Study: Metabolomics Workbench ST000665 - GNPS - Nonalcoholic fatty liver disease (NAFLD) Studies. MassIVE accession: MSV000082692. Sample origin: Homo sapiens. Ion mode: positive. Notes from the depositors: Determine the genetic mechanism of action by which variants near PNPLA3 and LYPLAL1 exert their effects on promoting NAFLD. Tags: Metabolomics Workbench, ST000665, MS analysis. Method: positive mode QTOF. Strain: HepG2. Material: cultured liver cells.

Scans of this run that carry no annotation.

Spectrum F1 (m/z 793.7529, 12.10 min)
picco 793.7586: 100
picco 735.5997: 1
picco 735.5663: 12
picco 652.5384: 10
picco 651.5308: 1
picco 608.5500: 2
picco 494.4185: 2
picco 494.3819: 2
picco 493.4285: 3
picco 384.3723: 5
picco 383.3661: 4
picco 370.3510: 6
picco 369.3857: 1
picco 369.3471: 3
picco 287.2761: 1
picco 195.0329: 1
picco 184.0793: 1
picco 59.0631: 28

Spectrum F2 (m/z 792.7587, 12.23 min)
picco 775.7258: 16
picco 749.5122: 4
picco 734.5802: 25
picco 734.5558: 7
picco 651.5222: 13
picco 555.5113: 7
picco 521.4534: 14
picco 493.3887: 6
picco 383.3676: 61
picco 381.3555: 25
picco 369.3921: 5
picco 369.3500: 100
picco 313.2883: 5
picco 301.2843: 4
picco 299.2668: 4
picco 287.2739: 5
picco 184.0734: 7
picco 175.1470: 4

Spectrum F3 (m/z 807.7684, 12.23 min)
picco 807.7582: 100
picco 749.5822: 33
picco 748.4865: 9
picco 747.8448: 9
picco 747.8170: 6
picco 725.5443: 9
picco 624.5076: 21
picco 624.4880: 6
picco 562.4886: 11
picco 548.4750: 11
picco 522.4466: 21
picco 521.4535: 3
picco 508.4651: 20
picco 370.3571: 4
picco 184.0815: 3
picco 184.0715: 8
picco 146.9974: 3
picco 59.0625: 31

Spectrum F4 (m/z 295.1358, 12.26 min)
picco 295.1356: 4
picco 237.0835: 96
picco 196.0393: 5
picco 195.0365: 100
picco 134.9792: 7
picco 116.9684: 58

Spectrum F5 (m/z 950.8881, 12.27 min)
picco 950.8867: 76
picco 677.6235: 7
picco 651.6066: 100
picco 649.5904: 70
picco 623.5742: 19
picco 367.3365: 4

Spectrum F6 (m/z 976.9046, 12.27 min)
picco 976.9019: 98
picco 677.6204: 61
picco 675.6072: 4
picco 651.6005: 8
picco 649.5899: 100
picco 623.5756: 5
picco 621.5589: 11

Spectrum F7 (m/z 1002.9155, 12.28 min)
picco 1002.9164: 100
picco 881.7617: 1
picco 731.6509: 1
picco 705.6589: 2
picco 703.6415: 23
picco 677.6171: 11
picco 675.6074: 12
picco 651.6080: 4
picco 650.6529: 1
picco 649.5908: 44
picco 647.5695: 6
picco 623.5770: 4
picco 621.5507: 8
picco 367.3347: 2

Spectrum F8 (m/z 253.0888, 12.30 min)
picco 253.0919: 10
picco 195.0370: 100
picco 134.9787: 6
picco 116.9685: 85
picco 114.9529: 3
picco 88.9377: 5
picco 59.0634: 45

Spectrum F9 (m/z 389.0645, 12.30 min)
picco 389.0655: 6
picco 371.0540: 19
picco 195.0364: 100
picco 134.9790: 4
picco 116.9687: 30

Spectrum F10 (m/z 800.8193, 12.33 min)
picco 800.8112: 100
picco 659.5947: 2
picco 564.6459: 3
picco 560.5731: 4
picco 532.5439: 54
picco 504.5404: 2
picco 502.5352: 52
picco 474.5057: 3
picco 446.4667: 2
picco 413.0545: 2
picco 412.0522: 4
picco 411.0463: 2
picco 264.2707: 5
picco 218.0204: 2
picco 217.0166: 5
picco 184.0746: 5

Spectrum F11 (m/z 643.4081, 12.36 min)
picco 643.4074: 100
picco 634.8900: 22
picco 626.3762: 3
picco 608.5792: 4
picco 608.5502: 2
picco 583.2626: 2
picco 567.0799: 5
picco 449.3580: 5
picco 391.0713: 4
picco 389.0634: 2
picco 253.0884: 3
picco 221.1343: 3
picco 197.0463: 3
picco 196.0411: 3
picco 195.0343: 7
picco 177.1115: 9
picco 133.0875: 7
picco 89.0611: 4

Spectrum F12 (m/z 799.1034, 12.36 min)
picco 799.1039: 18
picco 605.0723: 36
picco 587.0625: 4
picco 411.0468: 100
picco 217.0185: 57

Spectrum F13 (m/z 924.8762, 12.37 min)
picco 924.8654: 94
picco 864.6785: 4
picco 651.6082: 61
picco 625.5184: 6
picco 623.5739: 100
picco 603.5361: 7
picco 577.5218: 5
picco 369.3527: 6
picco 367.3338: 4

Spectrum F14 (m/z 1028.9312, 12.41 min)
picco 1028.9332: 100
picco 907.7599: 2
picco 729.7044: 2
picco 729.6558: 5
picco 705.6602: 1
picco 701.6202: 9
picco 677.6259: 2
picco 673.5906: 12
picco 651.6345: 2
picco 651.6008: 6
picco 649.5886: 30
picco 647.5595: 2
picco 623.6171: 2
picco 623.5767: 9
picco 621.5580: 5
picco 619.5522: 1
picco 367.3352: 2
picco 195.0375: 2

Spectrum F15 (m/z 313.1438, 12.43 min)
picco 296.2100: 25
picco 295.0766: 6
picco 278.2320: 4
picco 269.0432: 10
picco 267.0929: 11
picco 254.1040: 5
picco 222.1296: 10
picco 205.0904: 29
picco 187.0291: 12
picco 149.0228: 100
picco 125.9347: 4
picco 121.0300: 5
picco 105.0295: 12
picco 91.0556: 82
picco 65.0389: 5
picco 62.9841: 10
picco 59.0642: 7
picco 57.0711: 3

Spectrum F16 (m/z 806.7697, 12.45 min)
picco 806.7737: 36
picco 789.7437: 5
picco 748.5851: 4
picco 747.4842: 8
picco 623.4912: 4
picco 369.3496: 100
picco 184.0729: 5

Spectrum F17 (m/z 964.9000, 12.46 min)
picco 964.8862: 100
picco 882.7707: 6
picco 879.7390: 3
picco 770.5489: 2
picco 691.6413: 3
picco 679.6339: 2
picco 677.6184: 8
picco 665.6204: 20
picco 663.6260: 3
picco 663.5999: 7
picco 651.6027: 13
picco 649.5859: 31
picco 637.5864: 11
picco 623.5677: 5
picco 609.5573: 4
picco 579.5322: 1
picco 369.3572: 3
picco 367.3325: 3

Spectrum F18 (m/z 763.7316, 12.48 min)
picco 763.7311: 100
picco 597.5761: 1
picco 501.4599: 2
picco 487.4571: 3
picco 475.4505: 17
picco 461.4395: 1
picco 395.3723: 1
picco 377.3732: 2
picco 369.3519: 33
picco 301.2906: 2
picco 287.2739: 2
picco 257.2278: 2
picco 215.1797: 1
picco 203.1801: 1
picco 186.0762: 1
picco 185.0780: 5
picco 184.0726: 15
picco 175.1477: 1

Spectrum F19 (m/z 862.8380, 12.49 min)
picco 845.7681: 3
picco 845.7392: 5
picco 603.5323: 31
picco 591.5316: 26
picco 589.5184: 33
picco 577.5162: 34
picco 575.5000: 17
picco 563.5018: 100
picco 561.6930: 3
picco 549.4861: 5
picco 100.1128: 14

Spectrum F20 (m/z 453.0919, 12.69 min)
picco 453.0921: 30
picco 259.0650: 100
picco 217.0181: 33

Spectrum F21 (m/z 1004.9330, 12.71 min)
picco 1004.9330: 100
picco 705.6522: 17
picco 677.6205: 11
picco 651.5966: 3
picco 649.5885: 95
picco 623.5755: 12
picco 621.5594: 29

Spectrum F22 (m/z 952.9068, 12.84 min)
picco 935.7962: 7
picco 845.5439: 4
picco 758.5577: 5
picco 679.6408: 5
picco 653.5439: 13
picco 651.6050: 100
picco 629.5469: 5
picco 623.5733: 32
picco 603.5333: 11
picco 369.3517: 3
picco 367.3360: 4

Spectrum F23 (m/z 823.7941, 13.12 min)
picco 764.6024: 8
picco 764.5779: 6
picco 763.5609: 17
picco 760.4909: 7
picco 682.5906: 7
picco 640.6004: 5
picco 640.5408: 6
picco 578.5250: 51
picco 577.5208: 17
picco 552.5083: 39
picco 551.5092: 14
picco 551.4891: 7
picco 550.4923: 100
picco 549.4883: 48
picco 524.4744: 57
picco 523.4694: 27
picco 184.0766: 7
picco 59.0631: 44

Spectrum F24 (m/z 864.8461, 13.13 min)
picco 847.7438: 5
picco 829.6884: 4
picco 806.5837: 5
picco 804.5311: 5
picco 782.5707: 20
picco 723.5008: 4
picco 605.5474: 14
picco 593.5439: 12
picco 591.5336: 85
picco 579.5375: 10
picco 577.5180: 71
picco 576.4974: 4
picco 565.5190: 100
picco 564.5068: 15
picco 563.5058: 18
picco 551.4992: 7
picco 537.4824: 4
picco 100.1127: 19

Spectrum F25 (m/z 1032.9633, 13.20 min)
picco 1032.9653: 81
picco 733.6848: 18
picco 677.6222: 3
picco 649.5905: 100
picco 623.5742: 6
picco 621.5573: 6

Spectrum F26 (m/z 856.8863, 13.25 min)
picco 856.8844: 100
picco 821.5914: 1
picco 791.5545: 3
picco 773.5436: 2
picco 761.5104: 2
picco 663.0834: 1
picco 620.7051: 1
picco 603.0293: 1
picco 588.6074: 35
picco 574.4904: 1
picco 560.5740: 4
picco 558.5975: 30
picco 532.5452: 30
picco 530.5673: 2
picco 502.5363: 26
picco 264.2690: 4

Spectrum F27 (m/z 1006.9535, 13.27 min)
picco 1006.9485: 100
picco 735.6973: 6
picco 733.6843: 7
picco 707.6655: 11
picco 705.6519: 4
picco 651.6070: 19
picco 649.5912: 25
picco 623.5735: 96
picco 621.5604: 9
picco 595.5444: 4
picco 367.3351: 4

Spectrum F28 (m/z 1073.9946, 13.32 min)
picco 1073.9911: 100
picco 909.7830: 1
picco 881.7415: 1
picco 879.7363: 26
picco 217.0156: 1
picco 59.0626: 4

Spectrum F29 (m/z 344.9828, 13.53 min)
picco 344.9852: 68
picco 328.2119: 3
picco 328.0821: 66
picco 262.9810: 100
picco 240.9639: 6
picco 199.0247: 10
picco 181.0152: 26
picco 180.9790: 5
picco 104.9932: 23
picco 59.0630: 9

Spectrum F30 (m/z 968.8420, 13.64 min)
picco 968.8538: 100
picco 951.8383: 3
picco 910.7733: 2
picco 908.7896: 2
picco 908.7576: 1
picco 908.5811: 1
picco 886.5668: 1
picco 883.7669: 12
picco 810.5988: 1
picco 774.8853: 1
picco 774.8696: 1
picco 774.6010: 9
picco 732.8302: 29
picco 669.5783: 3
picco 59.0628: 2

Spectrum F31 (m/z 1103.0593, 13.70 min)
picco 1103.0613: 100
picco 908.7728: 9
picco 907.7650: 1
picco 831.8098: 1
picco 829.7946: 1
picco 803.7827: 15
picco 717.6735: 21
picco 691.6549: 1
picco 689.6418: 23

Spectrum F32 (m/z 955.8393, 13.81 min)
picco 955.8405: 100
picco 938.8182: 6
picco 895.7670: 2
picco 870.5659: 2
picco 851.8275: 2
picco 851.6339: 3
picco 797.6061: 3
picco 785.5944: 2
picco 761.5923: 17
picco 760.5833: 2
picco 656.5650: 16
picco 655.5597: 5
picco 632.5670: 4
picco 629.5366: 2
picco 604.5389: 7
picco 603.5228: 3
picco 195.0346: 2
picco 184.0713: 2

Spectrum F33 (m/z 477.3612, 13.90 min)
picco 460.2816: 57
picco 417.0695: 21
picco 417.0517: 58
picco 416.9648: 38
picco 416.9435: 45
picco 372.9512: 38
picco 356.9934: 33
picco 356.9259: 22
picco 314.9826: 23
picco 296.9113: 30
picco 269.0345: 28
picco 259.0660: 23
picco 241.1080: 25
picco 232.9861: 23
picco 223.0249: 44
picco 217.0159: 44
picco 195.0359: 100
picco 59.0629: 98

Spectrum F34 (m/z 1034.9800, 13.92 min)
picco 1034.9823: 100
picco 735.7005: 23
picco 651.6034: 24
picco 649.5870: 88
picco 623.5756: 36
picco 621.5579: 6
picco 367.3343: 3

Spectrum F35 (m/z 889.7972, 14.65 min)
picco 889.7996: 100
picco 846.0099: 1
picco 843.6860: 1
picco 804.5596: 1
picco 785.8240: 2
picco 782.5675: 3
picco 618.5538: 1
picco 617.5419: 1
picco 606.2898: 1
picco 604.5349: 6
picco 603.5605: 1
picco 603.5184: 4
picco 592.5382: 2
picco 590.5207: 12
picco 589.5240: 6
picco 578.5295: 1
picco 550.5872: 1
picco 59.0630: 4

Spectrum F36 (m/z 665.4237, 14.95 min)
picco 665.4188: 100
picco 663.2816: 1
picco 657.3942: 1
picco 656.9064: 17
picco 648.5491: 5
picco 630.5442: 5
picco 605.1008: 1
picco 605.0677: 6
picco 587.0520: 2
picco 550.4877: 10
picco 411.0430: 8
picco 253.0904: 1
picco 221.1390: 2
picco 217.0183: 6
picco 195.0361: 2
picco 177.1122: 5
picco 133.0863: 7
picco 89.0611: 3

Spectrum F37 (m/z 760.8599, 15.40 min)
picco 760.8606: 100
picco 184.0733: 35

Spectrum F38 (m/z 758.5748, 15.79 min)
picco 758.5664: 100
picco 617.5429: 1
picco 503.1052: 2
picco 429.0853: 2
picco 415.0342: 1
picco 355.0745: 1
picco 341.0203: 1
picco 281.0521: 2
picco 184.0738: 22

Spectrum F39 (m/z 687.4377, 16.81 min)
picco 687.4310: 100
picco 685.2242: 1
picco 678.9174: 12
picco 627.1636: 2
picco 627.1082: 1
picco 627.0619: 4
picco 609.0394: 2
picco 433.0284: 4
picco 432.0696: 1
picco 430.0797: 1
picco 393.0305: 2
picco 265.1628: 1
picco 238.9989: 5
picco 221.1361: 2
picco 217.0154: 1
picco 177.1133: 3
picco 133.0857: 5
picco 89.0614: 2

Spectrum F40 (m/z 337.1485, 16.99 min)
picco 337.1454: 43
picco 295.0405: 8
picco 279.0926: 100
picco 277.0251: 18
picco 254.9815: 5
picco 238.0867: 21
picco 237.0825: 17
picco 232.9735: 5
picco 217.0134: 4
picco 216.9707: 5
picco 216.9492: 8
picco 201.0454: 22
picco 196.0406: 13
picco 195.0363: 24
picco 174.9226: 5
picco 143.1175: 9
picco 116.9676: 13
picco 59.0629: 33

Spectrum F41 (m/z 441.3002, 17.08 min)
picco 441.2980: 100
picco 383.3085: 6
picco 381.2352: 7
picco 381.0109: 12
picco 380.9536: 10
picco 364.1927: 2
picco 359.2388: 3
picco 339.2189: 2
picco 321.2100: 22
picco 320.9540: 3
picco 315.1566: 2
picco 296.2919: 2
picco 259.0679: 2
picco 239.0016: 2
picco 232.9875: 2
picco 217.0183: 11
picco 195.0352: 3
picco 59.0629: 3

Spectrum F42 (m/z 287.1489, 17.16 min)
picco 287.1466: 85
picco 270.2805: 31
picco 270.2501: 28
picco 270.2127: 28
picco 252.2056: 36
picco 245.1602: 26
picco 227.0552: 28
picco 227.0222: 44
picco 226.9436: 33
picco 195.0005: 48
picco 193.0062: 52
picco 166.9872: 41
picco 150.9536: 34
picco 146.9139: 37
picco 139.0055: 32
picco 116.9676: 100
picco 113.0609: 52
picco 59.0641: 34

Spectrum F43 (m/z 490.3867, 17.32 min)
picco 490.3930: 100
picco 455.3374: 3
picco 432.1184: 4
picco 430.0090: 10
picco 429.9862: 4
picco 395.2181: 2
picco 342.0117: 8
picco 296.1409: 12
picco 295.1364: 7
picco 257.0421: 3
picco 238.0869: 51
picco 237.0824: 54
picco 196.0392: 16
picco 195.0362: 33
picco 149.0269: 2
picco 116.9670: 9
picco 100.1133: 69
picco 83.0871: 5

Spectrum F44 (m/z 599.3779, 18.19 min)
picco 599.3806: 100
picco 590.8643: 31
picco 479.0133: 6
picco 478.9670: 5
picco 478.9016: 9
picco 441.2793: 5
picco 434.9423: 3
picco 418.9568: 6
picco 416.8521: 4
picco 414.8864: 3
picco 374.9698: 9
picco 265.1717: 3
picco 243.1514: 5
picco 221.1370: 2
picco 199.1269: 3
picco 177.1111: 8
picco 133.0858: 11
picco 89.0604: 6

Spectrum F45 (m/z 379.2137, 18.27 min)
picco 318.9970: 8
picco 318.9490: 4
picco 298.9535: 9
picco 280.0977: 5
picco 275.0131: 8
picco 274.9717: 4
picco 258.9546: 45
picco 257.9684: 6
picco 257.0015: 15
picco 256.9639: 24
picco 232.9646: 11
picco 216.9515: 9
picco 214.9546: 100
picco 196.9429: 11
picco 172.9433: 11
picco 154.9324: 10
picco 149.0249: 6
picco 98.9757: 4

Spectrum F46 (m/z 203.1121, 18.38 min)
picco 185.0936: 5
picco 167.0837: 10
picco 162.0020: 5
picco 161.0978: 4
picco 161.0671: 12
picco 155.0836: 8
picco 143.0806: 4
picco 143.0551: 64
picco 143.0191: 25
picco 142.0353: 7
picco 125.0735: 10
picco 119.0207: 12
picco 111.0044: 14
picco 102.9688: 5
picco 101.9506: 11
picco 101.0089: 100
picco 95.0620: 7
picco 82.9991: 89

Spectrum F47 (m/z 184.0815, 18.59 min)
picco 184.0789: 34
picco 161.0689: 8
picco 143.0536: 66
picco 143.0243: 7
picco 142.9753: 5
picco 142.0346: 23
picco 125.1142: 3
picco 125.1089: 15
picco 124.0256: 73
picco 119.0220: 12
picco 111.0040: 17
picco 101.9532: 19
picco 101.0087: 81
picco 98.9838: 14
picco 82.9991: 100

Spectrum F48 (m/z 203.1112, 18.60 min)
picco 203.1135: 20
picco 185.0849: 13
picco 185.0466: 7
picco 167.0808: 11
picco 162.0050: 7
picco 161.0659: 29
picco 161.0286: 14
picco 155.0819: 9
picco 143.0556: 84
picco 143.0205: 17
picco 142.0354: 7
picco 137.0697: 11
picco 125.0726: 21
picco 119.0177: 17
picco 111.0044: 9
picco 101.9517: 14
picco 101.0084: 89
picco 82.9989: 100

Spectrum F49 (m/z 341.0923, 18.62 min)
picco 296.9591: 100
picco 260.9621: 36
picco 258.9607: 43
picco 229.0388: 63
picco 220.9457: 82
picco 220.9377: 42
picco 219.0551: 19
picco 219.0222: 48
picco 217.0185: 19
picco 214.9616: 57
picco 171.0560: 53
picco 165.0710: 37
picco 160.9996: 37
picco 158.9955: 84
picco 152.0622: 63
picco 132.9284: 19
picco 98.9746: 42
picco 91.0594: 21

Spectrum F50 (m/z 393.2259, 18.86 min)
picco 376.2592: 28
picco 374.9397: 97
picco 332.9641: 12
picco 332.9297: 24
picco 332.8700: 14
picco 272.9583: 23
picco 272.9403: 40
picco 271.9382: 20
picco 270.9604: 17
picco 256.9633: 21
picco 232.9835: 16
picco 216.9499: 71
picco 212.9151: 15
picco 195.0372: 17
picco 194.9089: 14
picco 150.0276: 10
picco 149.0229: 100
picco 113.0596: 15
